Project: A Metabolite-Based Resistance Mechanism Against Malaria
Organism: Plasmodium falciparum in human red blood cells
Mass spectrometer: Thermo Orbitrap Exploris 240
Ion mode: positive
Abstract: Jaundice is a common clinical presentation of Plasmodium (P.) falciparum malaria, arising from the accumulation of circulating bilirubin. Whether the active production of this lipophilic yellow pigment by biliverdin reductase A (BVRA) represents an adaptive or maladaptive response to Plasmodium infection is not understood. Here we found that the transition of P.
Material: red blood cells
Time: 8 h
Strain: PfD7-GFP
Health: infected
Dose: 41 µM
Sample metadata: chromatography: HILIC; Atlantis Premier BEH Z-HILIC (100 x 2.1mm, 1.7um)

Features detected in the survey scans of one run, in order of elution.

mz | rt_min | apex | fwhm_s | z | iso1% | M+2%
238.045 | 11.10 | 9.5e4 | 8 | - | - | -
198.052 | 11.10 | 5.7e4 | 7 | - | - | -
354.096 | 11.14 | 3.9e4 | 9 | - | - | -
167.013 | 11.17 | 2.8e5 | 65 | - | - | -
194.117 | 11.25 | 3.6e5 | 6 | - | - | -
100.112 | 11.25 | 1.6e5 | 90 | - | - | -
369.075 | 11.25 | 1.1e5 | 7 | - | - | -
364.120 | 11.25 | 4.8e4 | 7 | - | - | -
392.151 | 11.27 | 8.1e4 | 7 | - | - | -
273.253 | 11.27 | 4.2e4 | 65 | - | - | -
385.049 | 11.27 | 3.8e4 | 7 | - | - | -
88.075 | 11.28 | 2.5e5 | 102 | - | - | -
375.321 | 11.28 | 1.6e5 | 98 | - | - | -
654.177 | 11.28 | 5.4e4 | 6 | - | - | -
397.219 | 11.30 | 1.4e5 | 6 | 1 | 21 | -
352.054 | 11.30 | 1.3e5 | 12 | 1 | 14 | -
364.010 | 11.30 | 1.1e5 | 9 | - | - | -
288.101 | 11.30 | 1.1e5 | 5 | - | - | -
346.038 | 11.30 | 6.9e4 | 10 | - | - | -
252.144 | 11.30 | 5.6e4 | 7 | - | - | -
366.005 | 11.30 | 4.6e4 | 7 | - | - | -
210.109 | 11.30 | 4.4e4 | 6 | - | - | -
346.046 | 11.31 | 4.3e5 | 7 | 1 | 9 | 9
198.123 | 11.31 | 4.2e5 | 8 | 1 | 10 | -
615.174 | 11.31 | 4.2e5 | 6 | - | - | -
637.156 | 11.31 | 2.0e5 | 7 | 1 | 24 | -
309.088 | 11.31 | 1.7e5 | 7 | - | - | -
409.154 | 11.31 | 1.2e5 | 6 | - | - | -
179.048 | 11.31 | 8.3e4 | 7 | - | - | -
283.143 | 11.31 | 7.8e4 | 9 | - | - | -
402.029 | 11.31 | 6.1e4 | 10 | - | - | -
361.002 | 11.31 | 5.5e4 | 8 | - | - | -
671.094 | 11.31 | 4.7e4 | 7 | - | - | -
233.059 | 11.31 | 4.2e4 | 7 | - | - | -
668.085 | 11.31 | 4.0e4 | 7 | - | - | -
673.090 | 11.31 | 4.0e4 | 6 | - | - | -
77.023 | 11.31 | 3.9e4 | 5 | - | - | -
194.117 | 11.33 | 3.6e5 | 6 | - | - | -
659.138 | 11.33 | 5.7e4 | 7 | - | - | -
672.091 | 11.33 | 4.7e4 | 7 | - | - | -
428.989 | 11.33 | 4.2e4 | 9 | - | - | -
118.086 | 11.34 | 4.1e5 | 22 | - | - | -
146.165 | 11.34 | 2.6e5 | 11 | 1 | 6 | -
83.060 | 11.34 | 1.8e5 | 28 | - | - | -
365.008 | 11.34 | 8.9e4 | 9 | - | - | -
385.992 | 11.34 | 5.8e4 | 10 | - | - | -
432.245 | 11.34 | 4.2e4 | 7 | - | - | -
368.028 | 11.36 | 6.6e4 | 12 | - | - | -
130.159 | 11.39 | 3.9e5 | 13 | - | - | -
194.117 | 11.42 | 3.5e5 | 9 | - | - | -
323.144 | 11.45 | 5.0e4 | 6 | - | - | -
489.266 | 11.45 | 4.5e4 | 9 | - | - | -
309.129 | 11.47 | 1.6e5 | 7 | 1 | 14 | -
252.107 | 11.47 | 1.3e5 | 6 | - | - | -
374.239 | 11.47 | 4.9e4 | 8 | - | - | -
457.168 | 11.51 | 2.1e5 | 8 | 1 | 20 | 8
156.149 | 11.51 | 1.9e5 | 9 | 1 | 10 | -
288.119 | 11.51 | 5.2e4 | 9 | - | - | -
185.630 | 11.54 | 6.6e4 | 6 | - | - | -
194.117 | 11.57 | 3.8e5 | 7 | - | - | -
474.103 | 11.57 | 3.3e5 | 6 | 1 | 16 | -
171.149 | 11.57 | 2.6e5 | 120 | - | - | -
83.060 | 11.57 | 1.7e5 | 5 | - | - | -
233.655 | 11.59 | 5.3e4 | 17 | - | - | -
167.013 | 11.60 | 3.3e5 | 22 | - | - | -
284.206 | 11.60 | 9.9e4 | 75 | - | - | -
202.227 | 11.62 | 6.1e4 | 51 | - | - | -
708.510 | 11.62 | 4.9e4 | 46 | 1 | 58 | -
384.295 | 11.62 | 4.3e4 | 339 | - | - | -
393.339 | 11.65 | 5.8e4 | 27 | - | - | -
240.180 | 11.67 | 1.3e5 | 72 | - | - | -
411.296 | 11.67 | 9.1e4 | 23 | - | - | -
350.326 | 11.67 | 4.6e4 | 45 | - | - | -
180.131 | 11.67 | 4.3e4 | 7 | - | - | -
217.191 | 11.67 | 3.9e4 | 55 | - | - | -
72.081 | 11.68 | 2.0e5 | 5 | - | - | -
64.016 | 11.68 | 1.7e5 | 14 | - | - | -
375.223 | 11.68 | 7.2e4 | 8 | - | - | -
370.246 | 11.68 | 7.0e4 | 11 | - | - | -
586.838 | 11.71 | 5.3e4 | 8 | - | - | -
130.159 | 11.73 | 4.1e5 | 13 | - | - | -
90.055 | 11.73 | 2.2e5 | 15 | - | - | -
206.650 | 11.73 | 8.2e4 | 21 | - | - | -
494.811 | 11.73 | 5.5e4 | 119 | - | - | -
369.261 | 11.73 | 4.3e4 | 7 | - | - | -
322.258 | 11.73 | 4.0e4 | 68 | - | - | -
90.091 | 11.74 | 1.2e5 | 392 | - | - | -
70.065 | 11.74 | 4.5e4 | 5 | - | - | -
185.988 | 11.74 | 4.5e4 | 69 | - | - | -
357.281 | 11.74 | 3.9e4 | 8 | - | - | -
167.013 | 11.76 | 3.4e5 | 10 | - | - | -
446.260 | 11.76 | 1.6e5 | 8 | 1 | 22 | -
253.085 | 11.76 | 6.8e4 | 7 | - | - | -
306.093 | 11.76 | 6.0e4 | 4 | - | - | -
380.337 | 11.76 | 5.8e4 | 264 | - | - | -
556.441 | 11.76 | 3.9e4 | 133 | - | - | -
454.988 | 11.76 | 3.8e4 | 19 | - | - | -
223.634 | 11.77 | 1.0e5 | 7 | - | - | -
357.230 | 11.77 | 1.0e5 | 12 | - | - | -
447.971 | 11.77 | 5.9e4 | 18 | - | - | -
113.107 | 11.79 | 3.7e5 | 90 | - | - | -
132.102 | 11.79 | 2.7e5 | 12 | - | - | -
199.641 | 11.79 | 1.1e5 | 12 | - | - | -
490.250 | 11.79 | 1.1e5 | 8 | 1 | 18 | -
179.627 | 11.79 | 1.0e5 | 8 | - | - | -
309.129 | 11.79 | 8.5e4 | 6 | - | - | -
134.117 | 11.79 | 6.4e4 | 145 | - | - | -
229.154 | 11.79 | 5.0e4 | 14 | - | - | -
822.445 | 11.79 | 3.9e4 | 12 | - | - | -
276.119 | 11.79 | 3.8e4 | 8 | - | - | -
358.246 | 11.81 | 4.0e5 | 14 | - | - | -
503.180 | 11.81 | 8.1e4 | 11 | 1 | 31 | -
457.175 | 11.81 | 6.7e4 | 10 | - | - | -
89.313 | 11.81 | 6.6e4 | 14 | - | - | -
521.067 | 11.81 | 5.1e4 | 11 | - | - | -
446.000 | 11.81 | 5.0e4 | 18 | - | - | -
394.112 | 11.81 | 4.8e4 | 17 | - | - | -
191.139 | 11.81 | 4.4e4 | 7 | - | - | -
189.134 | 11.81 | 4.2e4 | 6 | - | - | -
303.068 | 11.82 | 1.4e5 | 7 | - | - | -
393.018 | 11.82 | 1.2e5 | 18 | - | - | -
428.027 | 11.82 | 1.1e5 | 14 | - | - | -
233.067 | 11.82 | 5.0e4 | 15 | - | - | -
179.123 | 11.82 | 4.9e4 | 8 | - | - | -
543.049 | 11.82 | 4.2e4 | 12 | - | - | -
387.010 | 11.84 | 1.7e5 | 18 | 1 | 13 | -
350.101 | 11.84 | 6.2e4 | 30 | - | - | -
357.225 | 11.84 | 4.5e4 | 15 | - | - | -
741.064 | 11.84 | 4.2e4 | 8 | - | - | -
357.238 | 11.85 | 2.3e5 | 11 | - | - | -
428.286 | 11.85 | 2.0e5 | 9 | 1 | 20 | -
719.082 | 11.85 | 1.7e5 | 12 | 1 | 24 | -
620.021 | 11.85 | 6.8e4 | 39 | - | - | -
283.175 | 11.85 | 5.4e4 | 55 | - | - | -
446.997 | 11.85 | 5.1e4 | 16 | - | - | -
364.342 | 11.85 | 5.1e4 | 114 | - | - | -
535.002 | 11.85 | 5.1e4 | 8 | - | - | -
179.124 | 11.85 | 4.9e4 | 7 | - | - | -
88.039 | 11.85 | 4.9e4 | 8 | - | - | -
512.415 | 11.85 | 4.4e4 | 220 | - | - | -
283.143 | 11.85 | 4.0e4 | 13 | - | - | -
97.027 | 11.85 | 4.0e4 | 13 | - | - | -
194.117 | 11.87 | 4.1e5 | 22 | - | - | -
482.091 | 11.87 | 2.9e5 | 7 | 1 | 17 | -
72.081 | 11.87 | 2.0e5 | 11 | - | - | -
138.058 | 11.87 | 1.3e5 | 8 | - | - | -
350.051 | 11.87 | 1.2e5 | 13 | - | - | -
273.988 | 11.87 | 9.4e4 | 10 | - | - | -
232.961 | 11.87 | 9.4e4 | 9 | - | - | -
432.056 | 11.87 | 9.2e4 | 6 | - | - | -
520.038 | 11.87 | 5.9e4 | 8 | - | - | -
137.043 | 11.87 | 5.7e4 | 13 | - | - | -
538.011 | 11.87 | 5.3e4 | 7 | - | - | -
486.105 | 11.87 | 4.9e4 | 7 | - | - | -
88.075 | 11.90 | 2.4e5 | 15 | - | - | -
205.082 | 11.90 | 1.2e5 | 7 | - | - | -
372.039 | 11.90 | 8.1e4 | 17 | 1 | 25 | -
408.992 | 11.90 | 7.1e4 | 17 | - | - | -
356.279 | 11.90 | 4.0e4 | 208 | - | - | -
118.086 | 11.91 | 4.3e5 | 24 | - | - | -
132.102 | 11.91 | 2.7e5 | 7 | - | - | -
203.139 | 11.91 | 4.6e4 | 8 | - | - | -
619.018 | 11.93 | 2.8e5 | 37 | 3 | 102 | -
336.140 | 11.93 | 2.1e5 | 7 | 1 | 13 | -
182.165 | 11.93 | 1.2e5 | 108 | - | - | -
249.108 | 11.96 | 4.4e5 | 7 | 1 | 11 | -
130.159 | 11.98 | 4.0e5 | 64 | - | - | -
167.013 | 11.99 | 3.4e5 | 12 | - | - | -
619.687 | 11.99 | 1.8e5 | 40 | - | - | -
364.117 | 11.99 | 6.1e4 | 6 | - | - | -
75.100 | 12.01 | 4.1e5 | 19 | - | - | -
74.097 | 12.02 | 2.6e5 | 4 | - | - | -
157.080 | 12.04 | 4.8e5 | 4 | - | - | -
72.081 | 12.05 | 2.2e5 | 10 | - | - | -
156.080 | 12.05 | 6.8e4 | 17 | - | - | -
194.117 | 12.07 | 3.7e5 | 10 | - | - | -
175.144 | 12.07 | 3.7e5 | 5 | 1 | 8 | -
254.993 | 12.07 | 3.0e5 | 9 | 1 | 9 | -
504.123 | 12.07 | 1.8e5 | 8 | 1 | 22 | -
526.105 | 12.07 | 5.3e4 | 10 | - | - | -
441.191 | 12.07 | 4.7e4 | 9 | - | - | -
211.004 | 12.07 | 4.2e4 | 11 | - | - | -
258.002 | 12.08 | 2.9e5 | 10 | 1 | 9 | 36
115.088 | 12.08 | 2.5e5 | 17 | - | - | -
274.103 | 12.08 | 1.1e5 | 7 | - | - | -
184.079 | 12.08 | 8.3e4 | 7 | - | - | -
364.057 | 12.08 | 3.8e4 | 6 | - | - | -
110.071 | 12.10 | 3.4e5 | 9 | 1 | 7 | -
178.058 | 12.10 | 3.2e5 | 7 | 1 | 7 | -
157.074 | 12.10 | 1.3e5 | 7 | - | - | -
258.999 | 12.10 | 1.1e5 | 9 | - | - | -
200.040 | 12.10 | 7.9e4 | 9 | - | - | -
111.055 | 12.10 | 6.7e4 | 13 | - | - | -
264.022 | 12.10 | 6.0e4 | 10 | - | - | -
367.065 | 12.10 | 5.2e4 | 7 | - | - | -
203.223 | 12.10 | 4.7e4 | 12 | - | - | -
510.143 | 12.10 | 4.2e4 | 8 | - | - | -
490.250 | 12.12 | 2.6e5 | 7 | 1 | 19 | -
88.076 | 12.12 | 2.2e5 | 6 | - | - | -
306.129 | 12.12 | 1.0e5 | 7 | - | - | -
